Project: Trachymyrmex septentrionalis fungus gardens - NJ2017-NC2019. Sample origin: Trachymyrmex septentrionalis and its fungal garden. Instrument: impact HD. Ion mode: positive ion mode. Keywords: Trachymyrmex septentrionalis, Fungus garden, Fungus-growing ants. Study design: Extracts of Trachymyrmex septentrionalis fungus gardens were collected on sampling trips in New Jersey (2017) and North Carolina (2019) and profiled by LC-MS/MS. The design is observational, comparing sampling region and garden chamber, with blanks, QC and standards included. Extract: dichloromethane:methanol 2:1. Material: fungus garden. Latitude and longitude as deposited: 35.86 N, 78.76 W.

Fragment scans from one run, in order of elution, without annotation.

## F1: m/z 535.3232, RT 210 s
[119.0579,261]
[133.0773,343]
[145.0786,378]
[147.0941,317]
[157.0790,290]
[159.0958,692]
[161.1115,560]
[171.0958,420]
[173.1117,709]
[175.0933,272]
[185.1128,575]
[187.1284,596]
[189.1071,288]
[191.1249,532]
[203.1256,487]
[205.1407,346]
[231.1219,545]
[233.1395,334]
[249.1348,288]
[417.2711,267]
[469.2871,364]
[471.3024,271]
[473.2874,417]
[481.2918,453]
[499.3026,518]
[517.3117,280]
[533.2966,321]
[535.3226,999]

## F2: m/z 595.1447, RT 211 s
[119.0228,84]
[147.0213,999]
[148.0246,126]
[287.0435,619]
[288.0460,98]
[291.0733,42]
[557.3072,116]

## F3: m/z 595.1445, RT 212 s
[119.0230,60]
[147.0212,999]
[148.0239,114]
[287.0433,645]
[288.0464,115]
[557.3118,55]

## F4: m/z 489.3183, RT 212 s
[105.0425,233]
[107.0575,274]
[119.0586,258]
[131.0603,274]
[145.0781,379]
[157.0787,228]
[159.0958,529]
[161.0738,225]
[161.1093,195]
[171.0977,283]
[173.1134,513]
[175.0918,285]
[175.1284,198]
[183.0965,320]
[185.1149,221]
[187.1281,234]
[189.1088,198]
[191.1236,263]
[199.0927,220]
[201.1094,347]
[203.1246,370]
[217.1063,999]
[231.1243,228]
[233.1415,179]
[451.2771,181]
[469.2919,211]
[471.3087,181]
[487.3012,777]

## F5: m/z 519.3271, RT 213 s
[119.0600,509]
[133.0775,347]
[145.0780,430]
[157.0781,428]
[159.0956,912]
[161.0741,369]
[161.1116,434]
[171.0962,549]
[173.1122,999]
[175.1284,519]
[185.1125,660]
[187.0935,401]
[187.1295,906]
[191.1241,680]
[197.1138,366]
[201.1093,389]
[203.1263,674]
[205.1413,484]
[213.1106,330]
[217.1051,394]
[231.1216,526]
[437.3040,331]
[455.3085,345]
[465.2945,355]
[483.3055,547]
[517.2783,519]
[517.3096,459]
[519.3275,436]

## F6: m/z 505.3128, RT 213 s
[105.0426,278]
[119.0586,271]
[131.0618,362]
[133.0775,301]
[145.0780,466]
[147.0946,290]
[159.0955,456]
[161.0750,288]
[161.1125,270]
[171.0966,434]
[173.1128,552]
[175.0903,259]
[175.1292,234]
[185.1143,313]
[187.1297,454]
[189.1076,254]
[191.1253,247]
[199.1326,242]
[201.1104,250]
[203.1258,314]
[205.1412,313]
[233.1402,295]
[405.2691,231]
[423.2852,248]
[469.2868,404]
[487.3037,391]
[503.2969,389]
[505.3127,999]

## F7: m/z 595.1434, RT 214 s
[119.0235,55]
[147.0215,999]
[148.0242,148]
[287.0436,440]
[288.0465,73]
[291.0742,45]
[309.0867,44]
[555.2888,45]
[557.3099,53]
[593.3281,46]

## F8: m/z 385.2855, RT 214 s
[79.0256,26]
[91.0255,34]
[109.0720,24]
[119.0595,45]
[121.0741,24]
[123.0920,31]
[125.0745,28]
[135.0569,25]
[141.0804,25]
[145.0787,41]
[161.0742,30]
[163.0565,24]
[171.0952,38]
[173.0762,33]
[177.0360,26]
[182.0957,28]
[205.1116,26]
[255.0395,25]
[323.1286,26]
[369.0984,30]
[383.1632,30]
[383.2687,386]
[385.2865,999]

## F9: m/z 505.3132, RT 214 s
[107.0581,280]
[119.0595,516]
[121.0761,285]
[131.0619,291]
[133.0774,301]
[145.0786,351]
[147.0949,276]
[149.0731,263]
[157.0797,365]
[159.0955,371]
[161.1112,384]
[171.0965,412]
[173.1134,681]
[175.0931,301]
[175.1277,310]
[185.1139,390]
[187.1297,403]
[189.1084,463]
[189.1445,311]
[191.1252,384]
[203.1262,542]
[205.1427,321]
[217.1058,431]
[233.1387,341]
[423.2857,280]
[487.3005,393]
[503.2958,344]
[505.3130,999]

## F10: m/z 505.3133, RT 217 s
[107.0576,146]
[133.0767,220]
[145.0780,225]
[147.0945,147]
[151.0168,157]
[157.0792,171]
[159.0953,280]
[161.0753,148]
[161.1115,162]
[173.1120,286]
[175.1291,141]
[187.1297,213]
[189.1088,174]
[191.1242,234]
[201.1096,147]
[203.1260,246]
[205.1401,139]
[219.1221,167]
[283.0844,231]
[283.1217,143]
[311.0809,785]
[321.1039,218]
[339.1131,999]
[340.1181,162]
[357.1238,485]
[457.2904,149]
[467.2769,163]
[503.2919,249]

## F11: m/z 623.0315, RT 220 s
[269.9235,42]
[289.9331,49]
[331.9441,85]
[333.9419,41]
[351.9523,54]
[353.9487,39]
[393.9643,161]
[413.9721,121]
[415.9652,87]
[455.9822,153]
[457.9797,56]
[475.9902,148]
[477.9854,328]
[540.0045,842]
[541.0041,93]
[558.0170,274]
[623.0317,999]

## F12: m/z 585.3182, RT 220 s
[119.0596,63]
[123.0920,60]
[133.0771,80]
[145.0795,61]
[159.0954,65]
[173.1108,93]
[175.1276,90]
[184.0543,150]
[187.1292,215]
[189.1455,94]
[199.1304,86]
[201.1450,229]
[203.1242,63]
[219.1562,110]
[245.1424,62]
[247.1539,59]
[249.1336,97]
[405.3085,247]
[406.3113,75]
[407.3241,72]
[423.3188,124]
[433.3061,75]
[451.3185,170]
[452.3210,71]
[469.3273,165]
[541.3117,999]
[542.3160,417]
[543.3030,130]

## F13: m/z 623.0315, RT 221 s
[269.9246,40]
[289.9309,45]
[329.9483,40]
[331.9450,96]
[351.9503,71]
[353.9486,44]
[393.9635,193]
[413.9707,106]
[415.9679,117]
[455.9829,151]
[457.9768,44]
[475.9899,198]
[477.9855,301]
[540.0036,872]
[541.0078,90]
[558.0151,273]
[623.0319,999]

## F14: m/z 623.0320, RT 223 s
[289.9318,60]
[331.9440,93]
[351.9518,77]
[393.9651,180]
[395.9631,37]
[413.9708,105]
[415.9652,111]
[455.9823,159]
[457.9785,56]
[475.9893,170]
[477.9860,327]
[478.9857,36]
[540.0039,798]
[541.0060,93]
[558.0155,262]
[623.0313,999]

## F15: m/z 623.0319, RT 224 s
[289.9305,52]
[291.9265,39]
[331.9443,96]
[351.9512,69]
[353.9473,46]
[373.9579,39]
[393.9642,218]
[413.9712,125]
[415.9646,120]
[455.9838,185]
[457.9779,60]
[475.9892,210]
[477.9846,345]
[478.9844,47]
[540.0044,953]
[541.0057,84]
[558.0152,260]
[623.0320,999]

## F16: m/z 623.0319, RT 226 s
[269.9247,42]
[289.9327,53]
[290.9156,37]
[291.9285,41]
[331.9456,104]
[351.9518,63]
[353.9469,46]
[393.9641,169]
[413.9714,110]
[415.9672,116]
[455.9840,173]
[457.9805,46]
[475.9900,175]
[477.9860,349]
[540.0045,829]
[541.0064,94]
[558.0157,269]
[623.0319,999]

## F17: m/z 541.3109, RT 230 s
[479.3050,42]
[497.3202,999]
[498.3224,277]
[499.3300,62]
[539.2643,125]
[539.2927,130]
[541.3112,687]

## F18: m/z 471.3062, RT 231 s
[107.0576,463]
[113.0327,999]
[119.0599,507]
[121.0757,277]
[133.0771,485]
[145.0782,489]
[147.0944,358]
[159.0958,512]
[163.0904,271]
[171.0955,426]
[173.1133,394]
[175.1266,306]
[177.1076,262]
[185.1132,437]
[187.1302,331]
[189.1072,265]
[197.1151,340]
[199.1309,324]
[201.1088,296]
[201.1467,293]
[203.1262,308]
[215.1277,300]
[217.1060,390]
[233.1385,318]
[417.2757,273]
[435.2872,309]
[453.2932,359]
[471.3026,689]

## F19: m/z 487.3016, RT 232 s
[95.0563,397]
[105.0423,453]
[107.0584,443]
[119.0591,752]
[121.0761,519]
[133.0769,632]
[145.0773,782]
[147.0938,507]
[157.0796,537]
[159.0951,724]
[171.0965,684]
[173.1128,999]
[175.1280,614]
[185.1142,859]
[187.1283,824]
[189.1103,408]
[191.1248,608]
[197.1151,429]
[203.1247,700]
[231.1225,820]
[433.2679,464]
[435.2852,404]
[443.3107,425]
[451.2817,402]
[469.2885,475]
[471.3069,641]
[485.2885,491]
[487.2984,955]

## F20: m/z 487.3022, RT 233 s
[107.0577,446]
[119.0597,673]
[121.0761,333]
[131.0615,342]
[133.0770,798]
[145.0778,525]
[147.0936,704]
[157.0808,393]
[159.0953,827]
[161.1109,578]
[171.0969,428]
[173.1126,805]
[175.0906,338]
[175.1285,503]
[183.0975,420]
[185.1139,624]
[187.1288,999]
[189.1088,477]
[189.1441,425]
[191.1244,455]
[199.1302,497]
[201.1452,382]
[203.1262,671]
[217.1062,404]
[219.1234,448]
[469.2881,570]
[485.2876,393]
[487.3031,701]

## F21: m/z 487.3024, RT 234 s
[107.0574,242]
[119.0592,306]
[121.0746,229]
[133.0765,377]
[145.0789,504]
[147.0567,212]
[147.0938,258]
[149.1099,214]
[159.0956,578]
[161.0748,207]
[161.1117,379]
[173.1121,499]
[175.1279,223]
[185.1142,293]
[187.1291,471]
[191.1250,218]
[199.1292,296]
[201.1108,367]
[201.1463,286]
[203.1254,366]
[205.1425,205]
[231.1226,265]
[421.2692,215]
[433.2692,217]
[451.2801,396]
[469.2903,415]
[485.2839,246]
[487.3025,999]

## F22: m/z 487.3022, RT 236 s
[107.0582,265]
[113.0329,225]
[119.0594,343]
[121.0759,215]
[133.0765,318]
[135.0923,239]
[145.0783,318]
[147.0941,265]
[149.0722,174]
[159.0954,356]
[161.0741,171]
[161.1107,235]
[171.0964,235]
[173.1127,382]
[175.1273,203]
[185.1136,213]
[187.1300,384]
[189.1087,199]
[191.1239,240]
[201.1094,269]
[203.1248,238]
[205.1415,181]
[231.1240,187]
[421.2676,225]
[433.2691,197]
[451.2771,348]
[469.2893,185]
[487.3028,999]

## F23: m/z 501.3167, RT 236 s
[107.0587,294]
[119.0592,526]
[121.0748,302]
[131.0626,310]
[133.0770,460]
[135.0924,319]
[145.0780,438]
[147.0938,495]
[159.0955,691]
[161.1106,518]
[171.0965,388]
[173.1134,694]
[175.1271,547]
[177.1081,310]
[183.0976,454]
[185.1136,583]
[187.1293,999]
[189.1108,285]
[191.1237,319]
[199.1301,445]
[203.1260,430]
[205.1422,490]
[215.1267,350]
[439.3158,375]
[457.3245,347]
[483.3079,296]
[499.2950,749]
[501.3185,748]

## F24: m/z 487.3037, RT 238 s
[95.0566,384]
[105.0416,295]
[107.0578,432]
[113.0326,355]
[119.0594,500]
[121.0756,360]
[133.0773,551]
[135.0930,331]
[145.0782,582]
[147.0947,407]
[157.0786,314]
[159.0954,589]
[161.1114,551]
[171.0956,372]
[173.1127,705]
[175.1276,573]
[185.1131,400]
[187.1290,999]
[189.1460,301]
[199.1307,595]
[201.1458,527]
[203.1257,696]
[205.1402,285]
[213.1472,462]
[231.1223,338]
[405.3080,495]
[425.2636,363]
[487.2998,394]

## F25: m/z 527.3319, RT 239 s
[81.0393,10]
[107.0570,7]
[121.0766,8]
[145.0800,9]
[147.0959,9]
[149.1084,9]
[159.0954,17]
[161.1115,6]
[183.0981,7]
[187.0935,6]
[187.1302,14]
[201.1488,5]
[203.1239,9]
[222.0931,6]
[259.1543,7]
[405.3120,6]
[429.2942,12]
[451.3140,8]
[463.3099,12]
[467.2309,6]
[483.2823,6]
[483.3400,13]
[484.3425,8]
[524.2674,6]
[524.3198,9]
[525.2481,12]
[525.3130,113]
[527.3324,999]

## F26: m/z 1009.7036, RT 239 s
[125.0711,128]
[173.1123,103]
[177.1444,83]
[187.1295,278]
[189.1446,91]
[201.1457,201]
[203.1247,89]
[203.1620,216]
[205.1412,276]
[219.1581,111]
[249.1338,120]
[405.3089,570]
[406.3131,174]
[407.3239,244]
[421.3029,101]
[423.3214,243]
[424.3234,90]
[433.3051,318]
[434.3075,112]
[439.3160,112]
[441.3306,277]
[443.3464,196]
[451.3159,999]
[452.3188,323]
[469.3271,883]
[470.3310,308]
[487.3379,214]
[503.3342,151]

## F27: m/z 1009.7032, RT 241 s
[125.0710,164]
[173.1124,95]
[175.1281,98]
[185.1135,90]
[187.1294,265]
[189.1445,113]
[191.1251,90]
[199.1298,116]
[201.1465,199]
[203.1621,196]
[205.1419,259]
[219.1573,104]
[249.1346,162]
[405.3092,486]
[406.3128,129]
[407.3239,227]
[421.3055,96]
[423.3207,302]
[433.3061,327]
[439.3162,102]
[441.3321,155]
[443.3469,128]
[451.3162,878]
[452.3201,319]
[469.3279,999]
[470.3318,326]
[487.3388,221]
[503.3338,121]

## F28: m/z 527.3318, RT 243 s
[119.0590,56]
[121.0383,55]
[131.0618,53]
[133.0767,47]
[149.0370,55]
[149.0722,50]
[153.1052,62]
[161.1124,50]
[173.1092,56]
[185.1152,55]
[191.1251,47]
[201.1479,57]
[217.1434,61]
[231.0820,59]
[395.2133,55]
[413.2282,76]
[449.2569,50]
[460.3343,53]
[465.2553,56]
[467.2757,76]
[469.2819,50]
[483.2715,114]
[485.2858,166]
[486.2915,54]
[493.2480,51]
[524.3165,71]
[525.3132,601]
[527.3319,999]

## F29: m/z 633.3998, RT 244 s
[133.0772,158]
[135.0931,179]
[145.0785,165]
[147.0945,174]
[149.1096,174]
[159.0949,158]
[161.1108,175]
[173.1122,213]
[175.1275,220]
[177.1433,246]
[187.1292,461]
[189.1449,562]
[201.1462,898]
[202.1483,140]
[203.1619,304]
[205.1410,999]
[206.1447,180]
[207.1559,179]
[223.1532,223]
[247.1544,261]
[389.3119,176]
[407.3245,971]
[408.3275,346]
[425.3357,314]
[435.3196,533]
[436.3248,187]
[453.3330,613]
[454.3357,226]

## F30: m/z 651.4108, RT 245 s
[133.0766,109]
[159.0949,133]
[161.1104,125]
[175.1284,127]
[177.1436,232]
[187.1283,361]
[189.1445,352]
[191.1607,135]
[201.1460,816]
[202.1492,175]
[203.1623,292]
[205.1410,999]
[206.1449,141]
[213.1477,132]
[219.1576,162]
[223.1528,191]
[247.1540,236]
[389.3145,138]
[406.3119,138]
[407.3244,815]
[408.3279,212]
[409.3357,112]
[425.3356,339]
[426.3409,108]
[435.3214,246]
[450.3029,226]
[453.3305,319]
[454.3341,113]

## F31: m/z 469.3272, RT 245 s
[105.0421,251]
[107.0583,319]
[119.0598,426]
[121.0754,420]
[131.0613,273]
[133.0773,515]
[135.0927,237]
[145.0778,470]
[147.0947,266]
[159.0953,497]
[161.1115,255]
[171.0968,195]
[173.1120,415]
[175.1279,385]
[177.1433,191]
[185.1127,323]
[187.1290,797]
[189.1448,360]
[199.1307,449]
[201.1458,999]
[203.1258,348]
[205.1411,459]
[213.1471,371]
[215.1631,195]
[217.1421,200]
[219.1581,370]
[405.3087,553]
[407.3230,199]

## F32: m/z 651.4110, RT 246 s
[133.0765,162]
[159.0965,93]
[161.1114,106]
[163.1289,116]
[175.1273,120]
[177.1435,199]
[187.1294,499]
[189.1451,343]
[191.1606,120]
[199.1310,96]
[201.1462,814]
[202.1486,95]
[203.1620,331]
[205.1421,999]
[206.1438,144]
[213.1467,101]
[215.1627,105]
[219.1585,165]
[223.1543,205]
[247.1552,143]
[389.3126,103]
[407.3256,710]
[408.3314,184]
[409.3346,132]
[425.3360,319]
[435.3195,202]
[453.3330,339]
[454.3371,125]

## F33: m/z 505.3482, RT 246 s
[95.0562,274]
[107.0583,459]
[119.0596,502]
[121.0755,426]
[125.0704,291]
[133.0768,533]
[145.0778,500]
[147.0942,397]
[159.0953,497]
[161.1116,435]
[173.1124,556]
[175.1288,494]
[185.1134,530]
[187.1293,999]
[189.1449,371]
[199.1303,734]
[201.1467,890]
[203.1260,718]
[205.1410,278]
[211.1311,299]
[213.1471,588]
[219.1574,334]
[249.1350,298]
[405.3101,949]
[406.3128,406]
[433.3048,354]
[451.3185,343]
[457.3269,308]

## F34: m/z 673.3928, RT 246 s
[81.0385,16]
[95.0560,14]
[135.0919,16]
[147.0209,160]
[147.0944,13]
[149.0739,14]
[157.0786,16]
[159.0968,12]
[166.0684,13]
[173.1108,28]
[177.0701,12]
[199.1314,14]
[203.1652,13]
[205.1036,17]
[207.0816,64]
[287.0419,45]
[349.1537,17]
[349.1884,24]
[351.2009,13]
[365.1877,14]
[393.2122,17]
[397.2505,28]
[607.3177,19]
[608.3217,13]
[655.2351,15]
[670.3846,29]
[671.3748,86]
[673.3927,999]

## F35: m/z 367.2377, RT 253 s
[81.0392,61]
[107.0572,44]
[111.0188,52]
[145.0780,45]
[207.0816,537]
[365.1845,148]
[365.2301,83]
[367.2371,999]

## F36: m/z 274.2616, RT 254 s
[70.0327,26]
[81.0403,12]
[88.0459,87]
[91.0248,19]
[93.0427,10]
[102.0630,49]
[105.0417,26]
[106.0583,117]
[107.0209,9]
[107.0600,13]
[118.0514,13]
[119.0577,18]
[121.0755,10]
[133.0778,17]
[135.0554,15]
[137.0361,11]
[145.0786,12]
[147.0955,11]
[149.1081,10]
[159.0955,13]
[167.0645,11]
[212.2227,22]
[230.2294,32]
[256.2498,197]
[257.2544,19]
[272.2244,15]
[274.2612,999]

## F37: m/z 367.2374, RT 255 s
[81.0386,87]
[93.0401,53]
[95.0562,62]
[121.0751,100]
[131.0614,104]
[138.9821,71]
[147.0580,64]
[207.0794,116]
[247.0683,59]
[365.1838,251]
[365.2543,53]
[367.2359,999]

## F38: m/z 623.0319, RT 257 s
[247.9192,37]
[269.9240,38]
[289.9318,62]
[331.9438,107]
[333.9394,49]
[351.9492,85]
[353.9485,44]
[373.9561,47]
[393.9639,206]
[413.9711,139]
[415.9658,127]
[455.9827,187]
[457.9779,53]
[475.9903,208]
[477.9862,363]
[478.9840,40]
[540.0038,929]
[541.0060,94]
[558.0154,321]
[623.0320,999]

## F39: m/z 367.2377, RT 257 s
[95.0581,53]
[123.0918,70]
[147.0959,71]
[149.0740,62]
[157.0772,79]
[188.1327,55]
[192.0778,62]
[225.0694,53]
[253.1768,57]
[349.1949,74]
[365.1837,141]
[365.2218,84]
[365.2567,249]
[367.2368,999]

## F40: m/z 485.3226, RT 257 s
[107.0573,265]
[119.0596,459]
[121.0753,263]
[133.0778,378]
[145.0781,526]
[147.0941,355]
[157.0800,377]
[159.0952,564]
[161.1100,330]
[163.1266,266]
[171.0947,347]
[173.1126,634]
[175.1285,492]
[185.1135,467]
[187.1290,999]
[189.1473,289]
[191.1232,270]
[199.1317,439]
[201.1461,380]
[203.1257,402]
[205.1421,443]
[213.1469,241]
[215.1261,317]
[233.1393,544]
[249.1323,246]
[421.3036,342]
[483.3073,321]
[485.3226,674]

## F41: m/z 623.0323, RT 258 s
[269.9244,39]
[289.9320,66]
[291.9271,42]
[331.9442,109]
[351.9510,68]
[353.9468,36]
[393.9636,208]
[413.9713,112]
[415.9660,118]
[455.9821,185]
[457.9778,52]
[475.9901,156]
[477.9855,318]
[478.9821,37]
[540.0037,776]
[541.0082,96]
[558.0145,286]
[623.0312,999]

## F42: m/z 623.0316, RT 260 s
[269.9239,48]
[287.9354,49]
[289.9322,72]
[290.9148,38]
[291.9264,43]
[331.9445,116]
[333.9402,45]
[351.9517,71]
[353.9486,43]
[373.9581,48]
[393.9643,219]
[413.9718,133]
[415.9665,114]
[455.9831,174]
[457.9793,72]
[475.9901,208]
[477.9861,354]
[478.9841,43]
[540.0043,832]
[541.0081,88]
[558.0160,288]
[623.0322,999]

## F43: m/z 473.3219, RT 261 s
[95.0559,218]
[107.0590,151]
[109.0733,194]
[119.0597,286]
[121.0757,227]
[133.0772,284]
[145.0790,194]
[147.0948,270]
[157.0804,170]
[159.0953,324]
[161.1109,223]
[171.0960,246]
[173.1140,249]
[175.0918,158]
[175.1278,208]
[177.1058,129]
[185.1126,237]
[187.1293,335]
[189.1467,138]
[199.1292,133]
[201.1076,145]
[205.1416,221]
[229.1417,139]
[437.2997,168]
[455.3110,246]
[456.3067,137]
[471.3098,222]
[473.3237,999]

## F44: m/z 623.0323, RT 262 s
[269.9241,52]
[289.9314,65]
[329.9479,37]
[331.9446,104]
[333.9396,41]
[351.9526,74]
[353.9479,39]
[393.9639,210]
[413.9716,124]
[415.9671,157]
[455.9828,167]
[457.9805,60]
[475.9897,185]
[477.9858,334]
[478.9844,37]
[540.0042,899]
[541.0063,110]
[558.0151,314]
[559.0202,41]
[623.0317,999]

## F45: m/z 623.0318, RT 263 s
[269.9233,46]
[289.9316,72]
[290.9156,39]
[291.9292,40]
[311.9371,44]
[331.9445,117]
[351.9528,85]
[353.9455,57]
[393.9637,247]
[395.9611,42]
[413.9725,131]
[415.9666,128]
[455.9851,204]
[457.9807,60]
[475.9908,208]
[477.9861,368]
[478.9857,51]
[540.0044,966]
[541.0063,106]
[558.0154,275]
[623.0321,999]

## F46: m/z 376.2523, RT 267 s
[125.0455,30]
[126.0297,29]
[191.0996,13]
[208.1282,43]
[209.1118,181]
[210.0973,15]
[210.1149,17]
[218.1122,85]
[219.0989,26]
[274.1804,22]
[275.1627,122]
[276.1672,20]
[292.1910,264]
[293.1763,156]
[294.1777,24]
[302.1750,311]
[303.1786,50]
[358.2419,24]
[376.2519,999]

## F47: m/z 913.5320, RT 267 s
[129.0414,375]
[130.0255,69]
[147.0539,270]
[165.0703,292]
[291.2578,54]
[398.2355,83]
[408.3044,72]
[425.3320,999]
[426.3357,280]
[427.3387,46]
[437.3328,510]
[438.3349,168]
[443.3472,70]
[571.4094,96]
[572.3967,85]
[589.4207,960]
[590.4243,393]
[591.4249,78]

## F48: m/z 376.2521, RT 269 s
[125.0458,38]
[126.0310,28]
[208.1273,45]
[209.1117,201]
[210.0951,15]
[210.1138,18]
[218.1109,90]
[219.0962,25]
[274.1804,24]
[275.1646,110]
[276.1658,22]
[292.1906,273]
[293.1760,157]
[294.1792,21]
[302.1763,342]
[303.1763,57]
[353.1684,18]
[358.2415,21]
[376.2519,999]

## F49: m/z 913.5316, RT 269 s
[129.0410,390]
[147.0215,208]
[147.0538,534]
[165.0716,376]
[175.0898,65]
[184.0559,237]
[279.2577,65]
[291.2555,128]
[398.2356,199]
[399.2359,69]
[407.3153,71]
[408.3170,91]
[419.3240,76]
[420.3154,103]
[425.3341,999]
[426.3366,312]
[427.3345,71]
[437.3314,635]
[438.3361,273]
[443.3434,71]
[571.4102,111]
[572.3974,111]
[573.3943,71]
[589.4200,959]
[590.4235,488]
[591.4254,91]
[910.4764,72]
[911.4901,87]

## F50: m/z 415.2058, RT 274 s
[107.0581,119]
[119.0595,999]
[120.0630,104]
[135.0563,142]
[209.0995,41]

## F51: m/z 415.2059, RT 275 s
[107.0584,104]
[117.0444,44]
[119.0595,999]
[120.0628,139]
[135.0564,126]
